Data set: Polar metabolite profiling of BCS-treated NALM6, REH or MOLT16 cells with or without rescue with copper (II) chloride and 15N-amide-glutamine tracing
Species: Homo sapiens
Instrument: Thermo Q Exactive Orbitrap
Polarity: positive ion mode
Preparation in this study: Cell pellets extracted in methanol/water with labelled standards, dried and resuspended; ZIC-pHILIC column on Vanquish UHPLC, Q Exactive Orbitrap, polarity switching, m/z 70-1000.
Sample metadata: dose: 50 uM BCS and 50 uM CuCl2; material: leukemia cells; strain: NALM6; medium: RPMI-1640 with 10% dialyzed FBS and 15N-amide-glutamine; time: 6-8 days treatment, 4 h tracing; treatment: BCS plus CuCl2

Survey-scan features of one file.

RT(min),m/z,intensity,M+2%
7.28,139.050,2.5e6,-
7.28,192.050,1.2e6,-
7.28,127.050,1.1e6,-
7.28,116.075,1.0e6,-
7.36,98.071,3.8e6,-
7.43,116.071,9.3e7,-
7.43,122.084,1.2e7,-
7.43,120.066,1.1e7,-
7.43,378.137,8.7e6,3
7.43,275.086,3.8e6,-
7.43,70.065,2.4e6,-
7.43,247.092,2.3e6,-
7.43,102.055,2.0e6,-
7.48,124.087,3.7e7,-
7.48,83.060,1.5e6,-
7.48,81.045,1.2e6,-
7.53,245.065,1.8e7,1
7.53,145.100,5.3e6,-
7.53,174.085,4.9e6,-
7.53,136.076,4.4e6,-
7.53,165.055,3.5e6,-
7.53,130.068,2.1e6,-
7.53,220.081,1.5e6,-
7.53,123.044,1.4e6,-
7.53,127.076,1.1e6,-
7.53,322.075,1.1e6,-
7.53,227.055,9.6e5,-
7.53,156.074,9.3e5,-
7.55,263.075,5.5e7,2
7.55,116.071,4.5e7,-
7.55,192.109,2.0e7,-
7.55,182.081,1.3e7,-
7.55,285.057,4.6e6,-
7.55,454.176,3.1e6,3
7.55,115.039,2.4e6,-
7.55,444.148,2.1e6,-
7.55,187.071,1.7e6,-
7.55,220.094,1.6e6,-
7.55,191.105,1.1e6,-
7.58,124.087,2.7e7,-
7.68,189.087,6.5e6,-
7.68,171.077,2.0e6,-
7.68,118.086,1.7e6,-
7.68,292.101,1.4e6,-
7.70,382.133,2.2e6,-
7.70,217.082,1.4e6,-
7.73,120.066,9.4e6,-
7.75,122.081,1.1e7,-
7.75,162.113,4.1e6,-
7.80,122.082,1.3e7,-
7.80,104.071,1.3e6,-
7.85,278.086,2.3e6,-
7.85,307.064,1.8e6,-
7.85,156.029,1.4e6,-
7.87,208.045,4.2e6,-
7.92,274.102,1.9e6,-
7.95,230.027,8.3e6,-
7.95,229.081,1.4e6,-
8.00,236.076,1.0e6,-
8.02,173.092,1.3e6,-
8.02,327.102,9.3e5,-
8.05,250.104,3.2e6,-
8.07,232.081,1.6e6,-
8.09,149.027,9.9e5,-
8.12,166.053,1.1e7,-
8.12,172.067,1.2e6,-
8.19,225.048,3.6e6,-
8.22,203.066,1.0e8,1
8.22,185.056,4.3e7,1
8.22,167.045,2.0e7,1
8.22,121.040,1.6e6,13
8.22,139.050,1.6e6,-
8.24,137.035,1.6e7,1
8.24,155.045,4.8e6,-
8.24,391.283,2.3e6,-
8.24,247.092,1.5e6,-
8.27,178.071,9.7e6,-
8.27,187.071,2.2e6,-
8.29,247.057,2.6e6,-
8.29,160.061,1.1e6,-
8.31,124.087,3.4e6,-
8.34,74.096,1.4e6,-
8.34,319.003,1.2e6,-
8.36,192.050,7.3e7,1
8.36,323.011,6.9e6,10
8.36,217.082,5.6e6,-
8.36,250.091,2.4e6,-
8.36,236.076,1.5e6,-
8.48,202.035,1.2e7,-
8.51,257.076,4.0e6,-
8.51,293.097,1.5e6,-
8.51,171.113,1.2e6,-
8.51,130.050,1.0e6,-
8.53,214.032,1.6e6,-
8.53,294.081,1.4e6,-
8.53,150.076,1.3e6,-
8.53,319.075,1.1e6,-
8.53,226.180,1.1e6,-
8.53,173.056,1.0e6,-
8.53,164.055,9.9e5,-
8.53,276.070,9.4e5,-
8.56,219.097,7.8e6,-
8.56,148.061,2.9e6,-
8.56,263.086,1.8e6,-
8.56,304.065,1.6e6,-
8.56,191.067,1.5e6,-
8.56,201.087,1.3e6,-
8.56,209.077,1.1e6,-
8.56,220.081,1.0e6,-
8.58,165.087,4.8e6,-
8.58,232.042,3.8e6,-
8.58,162.076,1.8e6,-
8.58,166.071,1.6e6,-
8.58,147.029,1.6e6,-
8.58,238.092,1.5e6,-
8.58,146.045,1.0e6,-
8.58,469.038,9.4e5,-
8.61,174.040,5.8e6,-
8.61,190.035,3.2e6,-
8.61,194.066,2.5e6,7
8.61,225.071,1.2e6,-
8.61,206.066,1.1e6,-
8.61,210.061,1.0e6,-
8.63,212.095,1.1e7,5
8.63,713.062,5.1e6,83
8.63,711.065,4.3e6,-
8.63,709.068,2.4e6,-
8.63,717.057,2.3e6,-
8.63,338.049,2.2e6,-
8.63,340.045,1.8e6,-
8.63,446.052,1.3e6,-
8.63,336.052,1.1e6,-
8.63,444.055,9.3e5,-
8.66,120.066,3.2e7,1
8.66,125.076,1.1e7,-
8.66,102.055,6.3e6,-
8.66,74.060,2.4e6,-
8.66,106.086,1.8e6,-
8.66,366.131,1.6e6,-
8.66,107.065,1.3e6,-
8.66,78.067,1.1e6,-
8.66,719.054,1.0e6,-
8.68,132.066,1.3e8,1
8.68,412.116,3.8e6,4
8.68,86.060,3.0e6,-
8.68,215.066,2.3e6,-
8.68,114.055,9.4e5,-
8.70,233.076,8.7e6,-
8.70,125.000,1.2e6,-
8.70,122.096,9.7e5,-
8.70,88.076,9.5e5,-
8.73,225.048,1.9e6,-
8.78,133.080,7.8e6,-
8.78,104.107,3.4e6,-
8.80,132.076,1.7e8,-
8.80,441.161,1.8e7,3
8.80,133.074,1.9e6,-
8.80,258.120,1.6e6,-
8.80,259.107,1.3e6,-
8.80,258.091,9.6e5,-
8.83,280.091,4.1e6,-
8.83,184.073,2.4e6,-
8.83,125.000,2.3e6,-
8.83,130.063,1.1e6,-
8.85,258.109,3.7e8,1
8.90,90.055,1.0e7,-
8.92,94.062,2.1e6,-
8.95,104.107,5.2e6,-
8.97,90.055,1.0e7,-
9.02,170.058,1.4e7,-
9.02,148.061,1.9e6,-
9.02,126.022,1.5e6,-
9.02,345.055,9.9e5,-
9.05,348.069,1.7e6,107
9.07,104.107,4.8e6,-
9.07,147.077,3.1e6,-
9.07,102.068,1.2e6,-
9.09,146.093,2.0e6,-
9.12,84.044,1.4e7,-
9.12,132.050,3.7e6,-
9.14,664.114,1.2e7,22
9.14,147.077,1.2e7,-
9.17,102.068,5.3e6,-
9.17,171.149,2.7e6,-
9.17,110.027,1.3e6,-
9.19,126.022,3.2e7,5
9.19,148.078,2.6e6,-
9.19,130.056,1.9e6,-
9.19,251.036,1.5e6,-
9.19,149.023,1.3e6,-
9.22,147.077,1.5e7,15
9.22,201.051,1.1e6,-
9.24,148.073,4.6e8,1
9.24,130.050,4.1e8,1
9.24,131.047,1.0e8,1
9.24,149.077,2.8e7,-
9.24,171.076,1.0e7,-
9.24,219.061,1.2e6,-
9.26,133.061,1.2e7,-
9.26,209.077,9.5e5,-
9.29,116.034,9.4e5,-
9.31,87.055,2.9e6,-
9.34,233.076,7.0e6,-
9.36,174.040,3.1e6,-
9.36,141.018,2.4e6,-
9.36,249.107,1.6e6,-
9.36,365.103,1.0e6,-
9.38,493.110,2.1e6,-
9.38,361.181,1.8e6,-
9.38,129.018,1.6e6,-
9.38,95.013,1.1e6,-
9.41,133.061,9.5e7,1
9.41,177.039,1.0e7,4
9.41,87.055,6.6e6,-
9.41,116.034,3.8e6,-
9.41,134.058,1.5e6,-
9.41,293.097,1.2e6,-
9.41,88.039,1.0e6,-
9.41,74.024,9.5e5,-
9.43,263.086,4.4e7,1
9.43,361.056,1.1e7,4
9.43,245.076,4.2e6,-
9.43,378.082,3.7e6,-
9.43,141.018,2.3e6,-
9.43,120.066,2.1e6,-
9.43,194.066,2.1e6,-
9.43,377.086,1.2e6,-
9.46,333.085,2.7e7,4
9.46,383.037,8.3e6,3
9.46,347.070,5.8e6,3
9.46,106.050,5.2e6,-
9.46,191.066,4.9e6,-
9.46,257.076,3.4e6,-
9.46,336.089,3.1e6,4
9.46,360.059,2.7e6,-
9.46,199.022,2.6e6,-
9.46,382.041,2.1e6,-
9.46,329.060,1.9e6,-
9.46,210.061,1.8e6,-
9.46,232.042,1.8e6,-
9.46,166.071,1.5e6,-
9.46,276.070,1.4e6,-
9.46,399.011,1.2e6,-
9.46,239.066,1.1e6,-
9.46,276.997,9.7e5,-
9.46,375.039,9.7e5,-
9.48,224.076,8.4e6,-
9.48,294.081,5.0e6,-
9.48,250.091,2.2e6,-
9.48,118.086,1.6e6,-
9.51,104.071,3.0e6,-
9.53,508.110,2.0e6,-
9.55,131.034,1.4e6,-
9.58,148.061,3.2e8,1
9.58,102.055,1.6e7,-
9.58,154.074,4.4e6,-
9.58,149.058,4.1e6,-
9.58,130.045,1.1e6,-
9.58,98.984,1.1e6,-
9.58,136.064,1.0e6,-
9.60,206.055,6.2e6,-
9.60,125.000,4.8e6,-
9.60,184.067,4.2e6,-
9.60,130.046,1.1e6,-
9.63,84.044,1.9e7,-
9.65,184.073,7.6e8,1
9.65,216.063,3.0e6,-
9.65,185.071,2.5e6,-
9.65,76.039,1.8e6,-
9.65,389.120,1.7e6,-
9.65,148.065,1.4e6,-
9.65,74.096,1.2e6,-
9.68,367.137,6.2e7,2
9.68,162.076,1.5e7,-
9.68,125.000,5.2e6,-
9.68,180.087,4.9e6,-
9.68,118.061,1.1e6,-
9.70,399.142,5.6e6,85
9.70,184.084,1.8e6,-
9.70,427.104,1.3e6,-
9.72,262.049,1.0e7,-
9.75,144.066,2.0e6,-
9.80,102.055,6.9e6,-
9.80,163.079,1.0e6,-
9.82,220.081,1.6e6,-
9.85,263.086,5.9e6,-
9.85,688.130,4.4e6,12
9.85,88.039,1.6e6,-
9.85,116.034,1.0e6,-
9.85,710.113,9.5e5,-
9.87,134.045,1.3e7,1
9.87,139.055,1.3e6,-
9.92,505.069,5.9e7,8
9.92,166.071,3.0e7,-
9.92,508.072,7.7e6,8
9.92,527.051,2.4e6,-
9.92,156.077,2.2e6,-
9.92,306.074,1.1e6,-
9.94,120.066,1.8e6,-
9.94,131.047,1.6e6,-
9.94,419.080,1.4e6,-
9.97,173.021,1.3e6,-
9.99,321.091,2.3e6,-
10.02,477.080,6.5e6,4
10.02,102.055,2.4e6,-
10.09,250.091,4.9e6,-
10.11,118.086,1.2e6,-
10.14,428.035,2.1e6,98
10.14,245.112,2.1e6,-
10.14,302.085,1.7e6,-
10.14,205.083,1.4e6,-
10.19,608.089,3.2e6,-
10.19,459.070,1.8e6,-
10.21,166.071,2.3e8,1
10.21,120.066,5.2e6,-
10.21,609.086,4.2e6,-
10.21,610.079,2.6e6,7
10.21,320.107,1.4e6,-
10.21,257.076,9.4e5,-
10.23,138.055,1.3e6,-
10.26,102.055,3.4e6,-
10.26,204.086,2.8e6,5
10.26,166.065,1.7e6,-
10.26,239.066,9.9e5,-
10.31,293.097,6.2e6,-
10.31,294.081,9.7e5,-
10.33,230.065,1.3e6,-
10.33,156.029,1.1e6,-
10.36,210.061,2.4e7,2
10.36,174.040,5.2e6,-
10.36,228.071,1.9e6,-
10.36,157.013,1.0e6,-
10.36,402.086,9.7e5,-
10.38,192.050,1.9e7,1
10.38,233.026,9.7e6,2
10.38,191.066,5.9e6,-
10.38,275.086,2.3e6,-
10.38,231.097,1.9e6,-
10.38,428.082,1.4e6,-
10.38,329.060,1.2e6,-
10.38,146.045,1.0e6,-
10.38,322.075,9.7e5,-
10.38,276.070,9.5e5,-
10.38,128.034,9.5e5,-
10.38,131.034,9.3e5,-
10.40,350.070,2.3e6,-
10.40,164.056,1.2e6,-
10.40,213.048,1.0e6,-
10.43,208.045,2.1e6,9
10.45,291.081,1.8e6,-
10.48,204.050,8.8e6,-
10.48,226.056,2.4e6,-
10.48,168.029,1.2e6,-
10.53,231.011,1.1e7,2
10.53,278.086,1.5e6,-
10.53,296.096,1.1e6,-
10.55,314.107,1.8e6,-
10.55,337.086,1.3e6,-
10.57,263.123,7.0e6,2
10.65,165.088,5.2e6,-
10.65,321.091,1.6e6,-
10.85,347.070,2.0e6,-
10.85,369.052,9.8e5,-
11.00,391.097,3.1e6,9
11.00,340.086,2.5e6,3
11.00,261.071,1.4e6,-
11.04,348.054,1.9e6,-
11.07,210.061,1.4e7,1
11.07,136.062,1.0e6,-
11.09,585.085,1.5e6,6
11.12,406.005,2.0e6,-
11.12,291.129,1.9e6,-
11.14,508.003,1.2e7,105
11.14,226.056,4.0e6,-
11.14,739.986,2.8e6,18
11.14,737.991,2.2e6,-
11.17,531.966,4.8e6,14
11.17,529.972,4.1e6,-
11.17,572.992,2.5e6,13
11.17,570.997,2.1e6,-
11.17,334.088,1.4e6,-
11.19,365.081,5.1e6,3
11.19,136.062,1.5e6,98
11.39,247.055,2.7e6,-
11.44,375.113,2.7e6,25
11.44,277.102,1.8e6,-
11.51,242.641,1.4e6,-
11.59,230.027,1.6e6,-
11.74,377.081,1.1e6,7
11.79,225.072,3.6e6,-
11.79,208.045,2.4e6,-
11.81,364.097,5.3e6,-
11.81,190.035,4.1e6,-
11.81,253.102,1.1e6,-
11.89,307.076,3.5e6,3
11.89,247.055,2.7e6,-
11.91,366.065,5.7e6,3
11.98,180.087,8.5e6,-
12.01,162.076,7.0e6,-
12.01,322.075,2.3e6,2
